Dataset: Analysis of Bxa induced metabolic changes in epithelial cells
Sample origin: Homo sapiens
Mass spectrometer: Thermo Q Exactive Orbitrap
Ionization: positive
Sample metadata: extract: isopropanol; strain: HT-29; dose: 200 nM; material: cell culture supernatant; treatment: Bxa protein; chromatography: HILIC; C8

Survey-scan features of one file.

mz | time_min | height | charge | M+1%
302.135 | 8.94 | 2.8e4 | 1 | 18
266.928 | 8.95 | 8.7e4 | - | -
216.951 | 8.95 | 4.8e4 | 1 | 15
152.947 | 8.95 | 8.5e4 | - | -
140.962 | 8.95 | 2.3e4 | - | -
369.925 | 8.96 | 2.9e4 | - | -
257.977 | 8.97 | 4.3e4 | 1 | 15
346.909 | 8.97 | 1.9e4 | - | -
138.055 | 8.98 | 8.8e4 | 1 | 7
129.979 | 8.98 | 4.9e4 | - | -
81.520 | 8.99 | 6.5e4 | - | -
396.886 | 8.99 | 2.9e4 | 1 | 17
328.898 | 8.99 | 2.6e4 | - | -
474.834 | 8.99 | 2.5e4 | - | -
298.042 | 8.99 | 2.4e4 | 1 | 14
458.856 | 8.99 | 1.9e4 | 1 | 28
90.526 | 8.99 | 2.2e4 | - | -
232.928 | 9.00 | 1.5e5 | 1 | 4
203.081 | 9.00 | 1.1e5 | - | -
273.917 | 9.00 | 2.0e4 | - | -
259.937 | 9.00 | 1.9e4 | - | -
412.863 | 9.01 | 3.7e4 | - | -
273.955 | 9.01 | 2.0e4 | - | -
158.027 | 9.01 | 9.8e4 | - | -
296.046 | 9.01 | 4.8e4 | - | -
70.013 | 9.01 | 3.2e4 | - | -
97.991 | 9.01 | 3.0e4 | - | -
203.081 | 9.02 | 1.1e5 | - | -
152.947 | 9.02 | 1.0e5 | - | -
245.150 | 9.02 | 8.6e4 | 1 | 12
385.902 | 9.02 | 2.7e4 | - | -
112.978 | 9.02 | 1.8e4 | - | -
102.970 | 9.02 | 2.7e4 | - | -
362.886 | 9.02 | 2.5e4 | - | -
282.905 | 9.03 | 1.7e5 | 1 | 4
189.135 | 9.03 | 5.3e4 | - | -
344.876 | 9.05 | 5.9e4 | - | -
140.068 | 9.05 | 2.0e5 | - | -
156.042 | 9.07 | 9.3e4 | - | -
235.165 | 9.09 | 1.2e5 | 1 | 11
119.083 | 9.09 | 5.2e4 | - | -
202.039 | 9.09 | 5.1e4 | - | -
286.140 | 9.10 | 2.7e4 | - | -
309.138 | 9.10 | 2.7e4 | 1 | 21
139.098 | 9.11 | 9.6e4 | 1 | 8
152.947 | 9.14 | 9.2e4 | - | -
81.520 | 9.14 | 5.8e4 | - | -
480.851 | 9.14 | 1.8e4 | - | -
255.047 | 9.14 | 3.7e4 | - | -
350.893 | 9.15 | 5.1e4 | - | -
239.149 | 9.15 | 2.2e4 | - | -
152.947 | 9.15 | 8.7e4 | - | -
212.074 | 9.15 | 2.2e4 | - | -
265.177 | 9.17 | 1.3e5 | 1 | 13
296.046 | 9.17 | 6.6e4 | - | -
288.922 | 9.17 | 2.8e4 | - | -
163.133 | 9.17 | 1.3e5 | - | -
218.114 | 9.18 | 6.2e4 | - | -
162.112 | 9.18 | 1.7e5 | - | -
220.935 | 9.18 | 5.1e4 | - | -
162.112 | 9.21 | 1.6e5 | - | -
307.148 | 9.21 | 1.6e5 | 1 | 10
242.031 | 9.21 | 1.8e4 | - | -
285.166 | 9.22 | 6.9e4 | 1 | 9
156.077 | 9.22 | 5.6e4 | - | -
269.063 | 9.22 | 3.5e4 | - | -
300.960 | 9.22 | 3.2e4 | - | -
247.127 | 9.22 | 3.1e4 | - | -
203.081 | 9.22 | 1.1e5 | - | -
296.989 | 9.22 | 4.7e4 | 1 | 7
284.995 | 9.22 | 2.7e4 | - | -
430.918 | 9.22 | 2.4e4 | - | -
263.013 | 9.23 | 1.1e5 | 1 | 8
278.978 | 9.23 | 1.0e5 | - | -
368.948 | 9.23 | 2.0e4 | - | -
163.133 | 9.23 | 1.2e5 | - | -
320.005 | 9.23 | 6.1e4 | 1 | 8
250.178 | 9.24 | 2.5e4 | - | -
176.122 | 9.25 | 9.8e4 | - | -
309.138 | 9.25 | 2.0e4 | - | -
367.183 | 9.26 | 1.3e5 | 1 | 13
116.071 | 9.27 | 7.2e4 | - | -
453.090 | 9.27 | 2.1e4 | 1 | 25
175.114 | 9.28 | 1.3e5 | - | -
281.054 | 9.28 | 4.8e4 | - | -
343.024 | 9.28 | 3.4e4 | - | -
437.258 | 9.29 | 7.6e4 | 1 | 19
157.108 | 9.29 | 5.6e4 | - | -
372.216 | 9.30 | 6.1e4 | 1 | 10
132.077 | 9.30 | 5.0e4 | - | -
277.082 | 9.30 | 2.5e4 | - | -
583.272 | 9.30 | 2.3e4 | - | -
409.160 | 9.30 | 2.2e4 | - | -
116.071 | 9.31 | 1.5e5 | - | -
144.102 | 9.31 | 1.2e5 | - | -
157.108 | 9.31 | 7.6e4 | - | -
243.094 | 9.31 | 5.5e4 | - | -
213.066 | 9.31 | 3.2e4 | - | -
387.178 | 9.31 | 1.8e5 | 1 | 13
561.290 | 9.31 | 9.7e4 | 1 | 20
350.228 | 9.31 | 7.8e4 | - | -
241.061 | 9.31 | 5.1e4 | - | -
735.401 | 9.31 | 4.0e4 | 1 | 23
254.093 | 9.31 | 2.1e4 | - | -
231.077 | 9.31 | 1.8e4 | - | -
697.454 | 9.32 | 7.2e4 | 1 | 31
179.090 | 9.32 | 6.4e4 | - | -
719.436 | 9.32 | 4.3e4 | 1 | 26
116.071 | 9.33 | 1.6e5 | - | -
545.325 | 9.33 | 9.6e4 | 1 | 19
213.075 | 9.33 | 3.1e4 | - | -
177.123 | 9.33 | 1.1e5 | - | -
318.214 | 9.34 | 1.0e5 | 1 | 20
339.149 | 9.34 | 2.7e4 | - | -
175.126 | 9.34 | 5.9e4 | - | -
219.083 | 9.34 | 3.2e4 | - | -
127.098 | 9.34 | 2.0e4 | - | -
110.071 | 9.36 | 1.2e5 | - | -
322.155 | 9.38 | 4.0e4 | 1 | 15
148.043 | 9.38 | 3.1e4 | - | -
176.116 | 9.38 | 1.9e5 | - | -
542.247 | 9.38 | 3.1e4 | 1 | 23
175.115 | 9.39 | 1.2e5 | - | -
368.136 | 9.39 | 3.2e4 | 1 | 14
332.230 | 9.39 | 1.6e5 | 1 | 14
175.115 | 9.40 | 9.0e4 | - | -
143.997 | 9.42 | 1.1e5 | - | -
545.187 | 9.42 | 1.8e4 | - | -
178.059 | 9.42 | 1.9e5 | - | -
133.097 | 9.42 | 5.4e4 | - | -
370.155 | 9.42 | 4.4e4 | 1 | 19
409.205 | 9.42 | 2.8e4 | - | -
352.171 | 9.42 | 2.5e4 | - | -
240.029 | 9.43 | 1.7e5 | - | -
607.269 | 9.43 | 3.8e4 | 1 | 26
84.960 | 9.43 | 1.5e5 | - | -
304.138 | 9.43 | 8.6e4 | 2 | 22
74.096 | 9.43 | 7.3e4 | - | -
245.150 | 9.43 | 5.4e4 | 1 | 10
349.094 | 9.44 | 2.5e4 | 1 | 14
111.075 | 9.44 | 2.1e4 | - | -
196.170 | 9.45 | 1.9e5 | - | -
197.101 | 9.45 | 9.5e4 | - | -
175.115 | 9.45 | 6.1e4 | - | -
156.080 | 9.46 | 2.8e4 | 1 | 15
143.997 | 9.46 | 1.2e5 | - | -
115.087 | 9.47 | 6.7e4 | - | -
157.108 | 9.47 | 2.0e4 | - | -
84.960 | 9.47 | 1.4e5 | - | -
111.055 | 9.47 | 4.6e4 | - | -
217.050 | 9.47 | 2.7e4 | - | -
156.073 | 9.47 | 2.3e4 | - | -
200.041 | 9.48 | 3.9e4 | - | -
262.011 | 9.48 | 3.5e4 | - | -
130.086 | 9.49 | 1.5e5 | - | -
610.268 | 9.49 | 3.4e4 | 1 | 27
628.279 | 9.49 | 2.7e4 | 1 | 24
158.081 | 9.49 | 2.0e4 | - | -
571.257 | 9.49 | 4.5e4 | 1 | 22
221.124 | 9.49 | 4.1e4 | - | -
157.074 | 9.50 | 4.2e4 | - | -
189.135 | 9.50 | 1.8e5 | 1 | 7
86.096 | 9.50 | 8.5e4 | 1 | 5
115.086 | 9.51 | 7.7e4 | 1 | 5
158.092 | 9.51 | 4.6e4 | - | -
340.130 | 9.51 | 2.9e4 | 1 | 21
189.135 | 9.52 | 1.7e5 | 1 | 7
486.235 | 9.53 | 4.2e4 | 1 | 19
201.160 | 9.53 | 3.5e4 | 1 | 11
219.170 | 9.53 | 3.0e4 | - | -
194.033 | 9.53 | 2.2e4 | - | -
198.185 | 9.54 | 2.0e5 | - | -
145.134 | 9.54 | 7.8e4 | 1 | 6
163.144 | 9.54 | 6.1e4 | 1 | 14
508.217 | 9.54 | 2.9e4 | 1 | 19
232.069 | 9.54 | 2.6e4 | - | -
226.086 | 9.54 | 2.5e4 | - | -
149.119 | 9.54 | 2.4e4 | - | -
430.682 | 9.54 | 2.3e4 | - | -
492.745 | 9.54 | 2.2e4 | 2 | 48
515.218 | 9.54 | 2.2e4 | - | -
441.674 | 9.54 | 1.9e4 | 2 | 49
511.718 | 9.54 | 1.9e4 | 2 | 42
692.269 | 9.54 | 1.8e4 | - | -
488.262 | 9.55 | 1.4e5 | 2 | 43
602.271 | 9.55 | 3.1e4 | 2 | 47
514.726 | 9.55 | 2.8e4 | 2 | 41
128.107 | 9.55 | 2.5e4 | - | -
203.150 | 9.55 | 2.3e4 | - | -
112.076 | 9.55 | 2.3e4 | - | -
293.219 | 9.55 | 7.0e4 | - | -
415.210 | 9.55 | 6.8e4 | 2 | 34
507.236 | 9.55 | 4.8e4 | 2 | 60
404.219 | 9.55 | 3.8e4 | 2 | 38
477.773 | 9.55 | 3.4e4 | - | -
315.188 | 9.55 | 2.7e4 | - | -
525.717 | 9.55 | 2.4e4 | - | -
522.709 | 9.55 | 2.0e4 | 2 | 44
521.235 | 9.56 | 1.3e5 | 1 | 17
510.244 | 9.56 | 1.2e5 | 1 | 13
